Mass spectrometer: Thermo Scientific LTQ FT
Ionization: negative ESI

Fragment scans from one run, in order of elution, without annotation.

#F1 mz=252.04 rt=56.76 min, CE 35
132.05;15 195.00;14 196.13;5 208.02;58 209.13;10 223.04;100 224.00;63 225.05;6 252.08;38

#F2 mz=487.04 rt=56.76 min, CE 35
160.95;20 218.84;100 267.02;96

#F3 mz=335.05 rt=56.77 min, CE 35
267.01;100 268.01;18

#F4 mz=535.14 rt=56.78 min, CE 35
267.04;100

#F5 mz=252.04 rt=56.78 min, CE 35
131.92;17 195.06;13 196.20;10 207.99;84 209.11;12 223.00;100 224.10;70 225.05;6 252.10;32

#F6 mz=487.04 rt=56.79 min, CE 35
160.96;17 218.89;100 267.02;93

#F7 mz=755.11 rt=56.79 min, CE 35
266.98;100 358.16;34 485.05;42 486.79;48 488.19;34 499.29;35 520.09;39 597.06;63 600.92;47 617.81;60 618.91;50 667.38;37 684.43;41 685.80;100 686.62;88 687.64;56 695.29;43 707.18;89 708.85;98 710.24;35 738.11;70 754.96;41

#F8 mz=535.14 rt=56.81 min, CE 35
267.01;100

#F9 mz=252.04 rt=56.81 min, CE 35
131.94;18 195.06;9 196.13;8 207.98;78 209.05;8 222.96;100 224.06;58 225.11;10 252.06;36

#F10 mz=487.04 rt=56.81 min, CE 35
160.92;18 218.93;100 266.96;96

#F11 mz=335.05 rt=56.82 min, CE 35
266.99;100 267.98;16

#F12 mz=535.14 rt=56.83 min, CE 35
266.97;100

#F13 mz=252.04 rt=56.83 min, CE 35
132.00;18 195.11;10 196.00;7 208.02;73 209.08;13 223.02;100 224.04;62 224.99;5 251.92;36

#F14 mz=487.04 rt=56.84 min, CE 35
160.92;20 218.84;100 266.95;92

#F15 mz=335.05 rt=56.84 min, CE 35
266.99;100 268.00;17

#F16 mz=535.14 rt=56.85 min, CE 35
267.00;100

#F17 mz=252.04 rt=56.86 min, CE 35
132.02;15 195.13;10 196.05;5 207.98;71 209.02;12 222.97;100 224.07;67 225.03;5 251.92;37

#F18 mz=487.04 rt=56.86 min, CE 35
160.88;21 218.86;100 267.06;90

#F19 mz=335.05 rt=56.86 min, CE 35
267.01;100 268.01;14

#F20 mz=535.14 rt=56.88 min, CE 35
267.00;100

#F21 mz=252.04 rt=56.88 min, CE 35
131.92;22 195.09;8 196.08;8 207.96;74 209.04;6 222.96;100 223.94;69 224.92;7 252.00;32

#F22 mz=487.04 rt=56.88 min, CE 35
160.91;18 218.84;99 266.97;100

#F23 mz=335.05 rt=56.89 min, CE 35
267.04;100 268.01;17

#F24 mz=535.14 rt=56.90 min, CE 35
266.97;100

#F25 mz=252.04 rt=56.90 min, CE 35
132.00;15 195.02;15 196.08;7 207.98;84 208.99;10 223.02;100 224.01;73 225.01;10 252.06;37

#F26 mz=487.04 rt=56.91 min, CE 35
160.97;20 218.83;100 267.01;91

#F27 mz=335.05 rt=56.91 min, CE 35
267.04;100 268.00;18

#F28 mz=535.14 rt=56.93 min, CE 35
267.03;100

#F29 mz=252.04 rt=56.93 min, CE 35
131.98;17 194.99;9 195.99;6 207.99;67 209.09;10 223.00;100 224.03;65 225.08;6 252.01;37

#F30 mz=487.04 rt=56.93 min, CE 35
160.97;21 218.91;100 267.02;94 418.68;3

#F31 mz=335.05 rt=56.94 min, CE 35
267.00;100 267.98;15

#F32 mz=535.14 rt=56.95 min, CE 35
267.02;100

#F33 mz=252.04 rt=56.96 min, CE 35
132.02;23 195.14;13 196.14;6 207.99;91 209.06;10 223.01;100 223.97;71 225.01;9 251.93;37

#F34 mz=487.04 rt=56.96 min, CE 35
160.88;21 218.84;100 266.98;95 418.76;4

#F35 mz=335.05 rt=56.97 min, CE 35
266.99;100 268.01;17

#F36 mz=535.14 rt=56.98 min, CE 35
267.05;100

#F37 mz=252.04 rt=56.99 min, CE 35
131.89;18 194.99;11 196.06;10 207.41;5 208.10;85 209.16;8 223.02;100 224.10;70 224.97;9 251.96;40

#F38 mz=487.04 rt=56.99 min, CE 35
160.99;20 218.84;100 266.97;92 418.81;5

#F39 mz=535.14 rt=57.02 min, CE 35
267.02;100

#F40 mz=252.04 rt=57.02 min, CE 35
131.95;21 194.96;10 195.96;6 207.96;88 209.00;12 222.93;100 223.93;76 225.03;10 251.96;38

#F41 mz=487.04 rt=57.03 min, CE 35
160.82;20 218.87;100 267.00;86 418.68;9 485.23;4

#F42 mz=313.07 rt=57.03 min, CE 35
243.58;8 244.81;5 253.75;6 254.88;5 256.83;6 267.00;100 269.12;7 270.05;7 285.24;5 292.81;4 294.93;6 296.95;9 311.45;10

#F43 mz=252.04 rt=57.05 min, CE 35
131.88;16 195.12;10 196.00;6 208.01;70 209.02;10 222.95;100 224.07;68 225.01;6 251.93;39

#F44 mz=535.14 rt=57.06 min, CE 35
267.07;100

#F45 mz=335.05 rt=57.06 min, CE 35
267.00;100 267.97;18

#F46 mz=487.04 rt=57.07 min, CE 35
160.97;24 218.93;97 266.96;100 417.75;9 418.77;21 438.88;5 439.90;4 485.26;10

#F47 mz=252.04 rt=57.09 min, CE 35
132.00;19 178.93;3 195.00;8 196.03;3 208.00;76 209.07;9 222.95;100 223.97;74 224.92;6 252.01;38

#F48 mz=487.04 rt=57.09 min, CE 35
160.98;22 218.94;98 267.11;100 350.94;10 417.05;4 417.80;11 418.66;37 419.90;7 438.91;7 439.86;9 441.89;5 485.33;13

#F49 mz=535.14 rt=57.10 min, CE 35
266.99;100 465.85;12 466.92;18 467.78;5 487.67;6 489.45;4

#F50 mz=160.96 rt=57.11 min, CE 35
82.93;3 112.84;8 116.44;5 124.99;27 125.87;9 127.03;2 131.01;2 160.88;100

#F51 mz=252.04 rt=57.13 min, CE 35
131.92;16 184.92;5 194.96;12 196.05;5 206.92;4 208.09;66 209.08;6 222.94;100 223.96;69 224.95;5 252.03;29

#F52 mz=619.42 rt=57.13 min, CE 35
218.95;8 278.50;8 349.97;20 376.09;9 382.92;8 396.80;14 399.99;11 462.76;14 464.74;20 482.11;15 483.66;20 528.13;17 549.70;28 550.74;100 551.89;34 552.89;18 571.62;33 572.88;21 573.85;58 574.92;9 576.19;8 600.86;8

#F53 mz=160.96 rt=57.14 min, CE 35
88.92;4 93.02;1 97.16;2 100.81;1 112.92;3 115.96;2 116.87;2 117.86;1 124.93;29 126.03;2 160.99;100

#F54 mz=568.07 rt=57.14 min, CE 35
207.07;14 218.87;4 304.15;14 325.01;3 347.77;100 348.47;4 432.79;7 498.70;6 500.91;12 506.26;9 508.93;3 520.80;6 521.92;5 524.38;3

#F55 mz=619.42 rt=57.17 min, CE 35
219.03;26 220.89;14 255.28;12 270.72;13 349.78;23 355.06;44 375.33;12 441.74;12 462.90;30 463.98;19 464.88;24 466.72;19 483.91;30 549.68;25 550.84;100 551.86;38 552.86;41 557.00;12 571.70;53 573.33;43 574.11;91 574.90;13

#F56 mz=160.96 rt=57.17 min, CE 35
88.80;2 91.02;3 92.63;3 112.93;6 114.85;6 115.89;2 116.78;3 124.91;38 125.96;5 127.01;6 130.88;2 143.00;4 160.95;100

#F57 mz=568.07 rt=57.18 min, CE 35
206.93;17 219.01;5 304.20;15 347.74;100 348.91;4 432.77;5 498.96;5 500.80;8 505.44;4 506.34;11 522.13;5

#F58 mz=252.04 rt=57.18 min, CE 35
131.93;19 135.01;4 184.99;6 195.00;9 196.09;5 206.82;9 208.01;76 209.05;18 222.97;100 223.96;74 225.05;7 252.00;26

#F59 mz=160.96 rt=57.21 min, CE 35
83.09;4 101.07;4 115.99;4 118.08;6 124.96;35 130.89;25 132.88;4 142.98;2 160.99;100

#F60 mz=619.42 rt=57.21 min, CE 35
315.80;7 352.71;30 354.15;12 355.07;8 402.53;11 421.95;9 431.27;7 462.82;10 464.63;17 465.59;7 482.72;18 483.70;22 505.50;8 533.90;10 549.56;19 550.74;100 551.76;35 552.79;29 571.81;36 572.65;29 573.63;65 576.15;11
